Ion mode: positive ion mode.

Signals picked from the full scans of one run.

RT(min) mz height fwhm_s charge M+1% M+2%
1.52 88.023 7.1e3 64 - - -
1.52 280.097 6.6e3 2 - - -
1.52 428.004 3.5e3 2 - - -
1.52 149.953 2.4e3 1 - - -
1.52 250.940 2.1e3 2 - - -
1.52 464.811 2.1e3 2 - - -
1.52 135.117 2.0e3 2 - - -
1.52 102.971 1.9e3 2 - - -
1.53 260.925 1.7e3 6 - - -
1.53 278.935 1.6e3 7 - - -
1.55 271.916 2.8e3 4 - - -
1.55 309.938 1.8e3 48 - - -
1.56 266.882 1.5e3 11 - - -
1.56 219.896 1.6e3 22 - - -
1.57 195.961 4.5e3 58 - - -
1.57 241.999 2.6e3 4 - - -
1.58 173.929 2.3e3 72 - - -
1.59 216.086 2.6e3 6 - - -
1.59 307.903 2.0e3 3 - - -
1.59 220.166 2.8e3 2 - - -
1.59 146.975 1.8e3 26 - - -
1.60 302.930 1.9e3 4 - - -
1.60 282.907 2.8e3 4 - - -
1.60 258.975 2.5e3 2 - - -
1.60 317.052 1.6e3 8 - - -
1.61 307.910 2.3e3 4 - - -
1.62 255.945 1.0e4 2 - - -
1.63 325.917 2.9e3 31 - - -
1.63 275.984 2.9e3 6 - - -
1.63 403.913 2.0e3 32 - - -
1.63 249.915 1.8e3 5 - - -
1.64 236.986 3.0e3 5 - - -
1.64 309.942 1.7e3 5 - - -
1.64 297.923 1.6e3 15 - - -
1.64 271.913 2.8e3 4 - - -
1.65 307.905 2.0e3 2 - - -
1.65 420.903 2.0e3 52 - - -
1.65 157.028 1.8e3 47 - - -
1.65 239.966 4.2e3 5 - - -
1.67 157.105 1.8e3 2 - - -
1.67 189.053 2.2e3 70 - - -
1.68 220.169 2.8e3 3 - - -
1.68 216.950 1.9e3 15 - - -
1.68 349.981 1.9e3 45 - - -
1.68 302.926 1.7e3 8 - - -
1.69 108.536 5.2e3 76 - - -
1.69 217.997 1.7e3 4 - - -
1.69 266.882 1.5e3 12 - - -
1.70 291.964 3.7e3 97 - - -
1.70 307.910 2.2e3 4 - - -
1.70 259.974 2.1e3 19 - - -
1.71 254.997 4.8e3 23 - - -
1.71 204.045 4.4e3 61 - - -
1.71 338.948 3.7e3 58 - - -
1.71 100.547 2.3e3 63 - - -
1.71 292.977 1.5e3 12 - - -
1.71 274.965 5.1e3 65 - - -
1.71 147.989 3.2e3 123 - - -
1.71 236.986 2.8e3 10 - - -
1.71 176.971 2.3e3 82 - - -
1.71 259.977 2.3e3 8 - - -
1.72 308.953 3.6e3 15 - - -
1.72 325.920 2.9e3 11 - - -
1.72 157.028 2.4e3 13 - - -
1.72 322.969 2.0e3 11 - - -
1.72 307.905 2.0e3 2 - - -
1.72 306.928 1.9e3 21 - - -
1.73 185.559 3.9e3 80 - - -
1.73 247.952 2.0e3 15 - - -
1.73 278.935 1.8e3 11 - - -
1.74 118.122 1.1e4 51 - - -
1.74 263.928 3.1e3 54 - - -
1.74 374.069 1.7e3 76 - - -
1.75 162.007 6.1e3 118 - - -
1.75 217.994 1.8e3 4 - - -
1.75 309.939 1.8e3 14 - - -
1.75 409.868 1.6e3 19 - - -
1.75 130.016 4.3e3 93 - - -
1.75 188.057 2.6e3 68 - - -
1.76 247.167 3.0e3 16 1 18 -
1.76 302.930 1.7e3 5 - - -
1.78 293.074 4.4e3 3 1 14 -
1.78 282.907 2.8e3 12 - - -
1.78 217.997 1.8e3 7 - - -
1.79 266.053 1.7e3 7 - - -
1.79 920.272 5.0e3 3 2 76 -
1.79 241.999 2.8e3 4 - - -
1.79 258.979 2.7e3 43 - - -
1.79 325.913 2.6e3 2 - - -
1.80 137.045 5.6e3 4 - - -
1.80 453.120 2.8e3 3 1 21 -
1.80 431.143 3.1e3 3 1 23 -
1.81 219.896 1.7e3 9 - - -
1.81 334.518 1.6e3 3 - - -
1.82 239.969 4.6e3 5 1 24 -
1.83 252.110 1.8e3 5 - - -
1.83 239.966 4.9e3 4 - - -
1.83 271.920 2.7e3 3 - - -
1.84 200.995 3.0e3 95 - - -
1.84 282.903 2.5e3 7 - - -
1.85 192.064 3.9e3 3 - - -
1.85 357.080 3.1e3 22 - - -
1.85 209.092 2.4e3 3 - - -
1.85 218.977 2.4e3 3 - - -
1.85 174.049 1.9e3 10 - - -
1.86 167.012 1.1e4 53 - - -
1.86 236.989 2.8e3 4 - - -
1.87 136.061 6.2e3 22 - - -
1.87 346.032 3.4e3 2 2 28 -
1.87 327.059 3.3e3 2 - - -
1.87 542.068 2.8e3 2 - - -
1.87 268.103 2.8e3 3 - - -
1.87 112.050 2.2e3 2 - - -
1.87 653.113 1.8e3 2 - - -
1.88 355.036 2.5e3 2 2 35 -
1.88 419.893 1.5e3 5 - - -
1.88 152.055 3.6e3 9 - - -
1.88 385.903 1.9e3 7 - - -
1.89 365.389 9.2e3 3 - - -
1.89 682.751 7.8e3 3 1 20 14
1.89 348.395 6.6e3 3 2 32 -
1.89 633.752 5.7e3 3 - - -
1.89 356.885 5.5e3 3 - - -
1.89 715.719 5.2e3 3 - - -
1.89 335.869 4.3e3 4 - - -
1.89 654.734 3.3e3 3 - - -
1.89 673.813 3.2e3 3 1 14 -
1.89 407.363 3.0e3 3 2 26 -
1.89 233.055 2.9e3 3 - - -
1.89 195.956 2.7e3 3 - - -
1.89 659.834 2.7e3 3 - - -
1.89 389.357 2.4e3 4 - - -
1.89 454.180 2.1e3 2 - - -
1.89 463.339 2.0e3 3 2 49 -
1.89 800.689 2.0e3 3 1 30 -
1.89 398.862 1.7e3 3 - - -
1.89 784.716 1.6e3 3 1 31 -
1.89 398.358 8.3e3 4 - - -
1.89 674.714 8.3e3 4 1 8 -
1.89 279.092 6.6e3 121 - - -
1.89 716.735 5.7e3 3 1 15 -
1.89 314.962 3.6e3 3 - - -
1.89 743.717 3.0e3 4 - - -
1.89 326.867 2.7e3 3 - - -
1.89 359.904 2.6e3 4 2 33 -
1.89 357.399 2.5e3 3 - - -
1.89 252.107 2.4e3 4 - - -
1.89 733.730 2.1e3 3 - - -
1.89 376.896 1.9e3 3 - - -
1.89 757.769 1.9e3 4 1 35 -
1.89 368.393 1.9e3 3 - - -
1.89 632.059 1.9e3 2 - - -
1.89 667.770 1.6e3 3 - - -
1.90 347.882 4.5e3 3 - - -
1.90 339.391 2.0e3 4 2 40 -
1.90 427.878 1.7e3 4 2 36 -
1.90 390.371 1.7e3 4 2 54 -
1.90 652.731 1.0e4 3 1 10 -
1.90 254.161 3.5e3 2 - - -
1.90 399.372 1.6e3 4 1 37 -
1.91 654.098 2.7e3 3 - - -
1.91 245.061 1.9e3 3 - - -
1.91 118.064 8.1e3 1 - - -
1.91 333.993 6.8e3 2 1 15 -
1.91 149.059 6.4e3 2 1 13 -
1.91 267.029 5.6e3 3 - - -
1.91 263.071 3.7e3 3 - - -
1.91 102.045 3.2e3 2 - - -
1.91 188.064 3.1e3 2 - - -
1.91 369.113 3.0e3 2 - - -
1.91 91.053 2.8e3 2 - - -
1.91 119.071 2.6e3 2 - - -
1.91 234.059 2.6e3 3 - - -
1.91 93.069 2.0e3 2 - - -
1.91 77.038 1.8e3 2 - - -
1.92 992.296 2.6e3 4 2 82 -
1.92 272.021 2.6e3 3 - - -
1.92 352.002 2.3e3 3 - - -
1.92 265.080 1.7e3 3 - - -
1.92 247.167 3.8e3 6 1 15 -
1.92 124.086 2.9e3 16 - - -
1.92 290.086 1.7e3 4 - - -
1.93 271.913 3.0e3 3 - - -
1.93 258.130 3.3e3 7 - - -
1.94 320.096 7.3e3 2 1 14 -
1.94 336.069 2.5e3 2 - - -
1.94 241.995 2.3e3 2 - - -
1.95 236.070 7.8e3 2 - - -
1.95 204.046 3.6e3 51 - - -
1.95 147.034 1.5e3 4 - - -
1.96 254.997 3.2e3 5 - - -
1.96 325.915 2.2e3 38 - - -
1.96 188.057 2.0e3 23 - - -
1.96 262.083 6.0e3 2 1 15 -
1.96 259.974 2.1e3 3 - - -
1.97 240.102 7.4e3 3 1 16 -
1.97 263.928 2.6e3 3 - - -
1.97 250.090 5.8e3 2 - - -
1.97 263.596 3.2e3 3 - - -
1.97 574.133 1.8e3 2 - - -
1.98 173.078 2.7e3 5 - - -
1.99 305.087 3.9e3 2 - - -
1.99 282.907 2.9e3 8 - - -
1.99 236.986 2.8e3 3 - - -
1.99 116.052 1.7e3 14 - - -
2.00 420.902 1.6e3 26 - - -
2.00 403.910 1.6e3 8 - - -
2.00 271.916 3.5e3 3 - - -
2.01 236.070 7.1e3 10 - - -
2.01 263.928 2.8e3 44 - - -
2.01 178.997 2.2e3 156 - - -
2.01 146.978 1.8e3 9 - - -
2.02 448.838 1.0e4 2 - - -
2.02 318.877 9.3e3 1 - - -
2.02 280.099 7.7e3 3 - - -
2.02 345.883 7.0e3 2 - - -
2.02 491.828 6.1e3 2 - - -
2.02 350.836 5.9e3 2 - - -
2.02 100.112 5.2e3 1 - - -
2.02 77.038 4.2e3 2 - - -
2.02 216.950 3.8e3 7 - - -
2.02 428.005 3.4e3 3 - - -
2.02 101.949 3.1e3 19 - - -
2.02 274.090 2.2e3 2 - - -
2.02 381.031 1.8e3 1 - - -
2.02 122.096 1.7e3 2 - - -
2.02 361.868 1.7e3 8 - - -
2.02 149.952 1.6e3 3 - - -
2.02 182.985 3.6e3 152 - - -
2.02 218.974 3.1e3 102 - - -
2.02 307.907 2.0e3 13 - - -
2.02 256.954 1.8e3 6 - - -
2.02 247.952 1.7e3 8 - - -
2.03 394.860 1.6e3 8 - - -
2.04 252.110 2.4e3 4 - - -
2.06 472.241 3.6e3 2 1 30 -
2.06 299.892 1.7e3 23 - - -
2.07 236.989 3.1e3 5 - - -
2.08 299.898 1.6e3 4 - - -
2.09 236.073 6.3e3 7 - - -
2.10 216.083 2.0e3 2 - - -
2.10 236.986 3.0e3 2 - - -
2.10 307.905 1.9e3 4 - - -
2.11 195.121 6.0e3 2 - - -
2.11 201.129 4.0e3 2 - - -
2.11 181.070 2.6e3 2 - - -
2.11 383.030 1.6e3 3 - - -
2.12 233.077 4.1e3 2 - - -
2.12 282.903 3.2e3 4 - - -
2.12 241.995 2.9e3 6 - - -
2.13 271.916 3.9e3 7 - - -
2.15 384.113 2.9e3 2 - - -
2.15 256.954 2.2e3 6 - - -
2.16 403.908 1.8e3 3 - - -
2.16 308.959 2.4e3 3 - - -
2.16 247.128 1.8e3 2 - - -
2.17 282.907 3.8e3 9 - - -
2.17 259.974 1.9e3 2 - - -
2.17 220.169 1.8e3 5 - - -
2.18 299.899 1.5e3 3 - - -
2.19 154.003 2.5e3 20 - - -
2.19 249.918 1.9e3 3 - - -
2.19 279.907 1.7e3 5 - - -
2.19 236.986 3.1e3 4 - - -
2.20 271.916 3.9e3 3 - - -
2.20 191.134 3.2e3 2 1 21 -
2.20 201.042 6.7e3 2 - - -
2.20 98.535 2.7e3 2 - - -
2.20 256.954 2.5e3 1 - - -
2.20 307.936 1.7e3 3 - - -
2.21 275.984 2.6e3 4 - - -
2.22 236.070 5.7e3 3 - - -
2.22 357.080 1.9e3 10 - - -
2.23 70.012 5.7e3 126 - - -
2.23 173.079 2.3e3 3 - - -
2.23 275.107 2.0e3 2 - - -
2.24 282.907 3.8e3 6 1 17 -
2.24 243.181 2.3e3 2 - - -
2.24 165.046 3.8e3 85 - - -
2.24 485.358 3.4e3 2 1 29 -
2.24 279.907 1.6e3 5 - - -
2.25 420.255 1.8e3 2 1 31 -
2.26 236.073 5.4e3 4 - - -
2.26 275.987 2.5e3 4 - - -
2.26 249.915 1.9e3 2 - - -
2.26 403.908 1.7e3 10 - - -
2.27 242.002 2.7e3 2 - - -
2.27 308.957 2.7e3 54 - - -
2.27 216.083 2.0e3 6 - - -
2.27 147.034 1.9e3 12 - - -
2.27 236.992 2.9e3 3 - - -
2.27 169.976 2.1e3 77 - - -
2.28 213.113 2.2e3 4 - - -
2.28 339.065 2.1e3 2 - - -
2.28 304.175 1.7e3 2 - - -
2.28 296.133 1.6e3 4 - - -
2.28 181.071 9.2e3 2 - - -
2.28 157.084 1.6e3 2 - - -
2.28 199.952 1.6e3 36 - - -
2.29 247.952 1.7e3 18 - - -
2.30 173.929 2.8e3 40 - - -
2.30 282.903 3.7e3 4 1 13 -
2.30 277.107 3.5e3 3 - - -
2.30 133.082 2.0e3 3 - - -
2.30 307.931 1.8e3 3 - - -
2.30 394.863 1.7e3 5 - - -
2.31 201.108 6.0e3 3 - - -
2.31 320.079 3.5e3 5 - - -
2.31 256.951 2.5e3 5 - - -
2.31 249.918 2.2e3 6 - - -
2.31 217.101 1.8e3 3 - - -
2.31 202.013 8.4e3 134 - - -
2.31 353.219 3.6e3 4 - - -
2.31 241.995 3.0e3 2 - - -
2.32 569.323 3.2e3 2 - - -
2.32 569.067 2.3e3 2 2 77 -
2.32 216.086 2.0e3 3 - - -
2.32 220.169 1.6e3 3 - - -
2.33 346.223 1.1e4 3 1 17 -
2.33 447.989 2.9e3 3 2 50 -
2.33 301.075 2.5e3 64 - - -
2.33 596.982 2.4e3 2 3 88 -
2.33 362.882 1.8e3 3 - - -
2.34 230.889 2.8e3 82 - - -
2.34 302.199 2.5e3 3 - - -
2.34 448.241 2.3e3 3 - - -
2.34 289.049 1.0e4 2 - - -
2.34 622.076 9.1e3 2 2 90 -
2.34 178.133 8.4e3 2 1 11 -
2.34 159.091 7.2e3 2 - - -
2.34 132.080 5.8e3 2 - - -
2.34 117.056 5.2e3 2 - - -
2.34 115.054 5.0e3 2 - - -
2.34 497.863 4.4e3 2 - - -
2.34 306.038 4.4e3 2 - - -
2.34 373.002 4.3e3 2 - - -
2.34 498.265 3.6e3 3 - - -
2.34 302.078 3.4e3 2 - - -
2.34 227.078 3.3e3 2 - - -
2.34 142.064 3.2e3 2 - - -
2.34 284.071 3.0e3 2 - - -
2.34 443.239 2.5e3 2 - - -
2.34 631.564 2.4e3 3 2 93 -
2.34 498.467 2.2e3 2 - - -
2.34 442.993 2.0e3 2 2 47 -
2.34 658.840 1.9e3 3 2 57 -
2.34 505.653 1.7e3 2 - - -
2.34 505.852 1.6e3 2 - - -
2.34 341.010 1.5e3 2 - - -
2.35 498.063 6.3e3 3 - - -
2.35 258.130 3.1e3 12 - - -
2.35 631.814 3.0e3 2 2 39 -
2.35 829.096 2.0e3 2 3 117 -
2.35 250.077 1.8e3 8 - - -
2.35 505.456 1.5e3 3 - - -
2.35 590.317 4.4e3 3 1 11 -
2.36 566.887 5.7e3 3 - - -
2.36 567.089 4.6e3 3 - - -
2.36 566.690 3.7e3 3 - - -
2.36 654.339 3.4e3 3 2 40 -
2.36 439.241 2.6e3 2 3 79 -
2.36 654.094 2.3e3 3 2 105 -
2.36 639.834 2.1e3 3 2 106 -
2.36 523.671 1.9e3 2 - - -
2.37 708.358 1.0e4 2 - - -
2.37 708.109 6.5e3 3 2 110 -
2.37 708.862 3.8e3 2 - - -
2.37 567.294 3.1e3 3 - - -
2.37 529.274 2.5e3 3 - - -
2.37 640.086 2.3e3 3 2 48 -
2.37 590.563 2.2e3 1 - - -
2.37 717.845 2.1e3 2 2 65 -
2.37 529.027 2.1e3 3 - - -
2.37 718.097 2.1e3 2 - - -
2.37 574.277 2.1e3 3 - - -
2.37 263.925 2.0e3 2 - - -
2.37 574.682 2.0e3 2 - - -
2.37 512.270 1.9e3 2 - - -
2.37 574.478 2.3e3 3 - - -
2.37 486.668 1.9e3 2 - - -
2.37 574.675 1.7e3 3 - - -
2.38 386.628 4.0e3 2 2 42 -
2.38 734.304 3.8e3 2 - - -
2.38 357.074 1.6e3 3 - - -
2.38 441.331 6.5e3 2 1 23 -
2.38 221.169 5.7e3 2 2 24 -
2.38 302.193 2.1e3 3 - - -
2.38 147.035 1.9e3 3 - - -
2.39 114.091 2.7e3 3 - - -
2.39 240.965 2.1e3 10 - - -
2.39 682.374 2.0e3 2 3 70 -
2.39 475.505 1.5e3 4 - - -
2.40 236.992 3.1e3 16 - - -
2.40 260.925 2.4e3 29 - - -
2.40 259.974 2.0e3 13 - - -
2.40 307.933 1.9e3 3 - - -
2.40 692.044 3.5e3 2 3 108 -
2.40 275.984 2.3e3 8 - - -
2.40 357.080 1.6e3 4 - - -
2.41 197.172 1.0e4 117 - - -
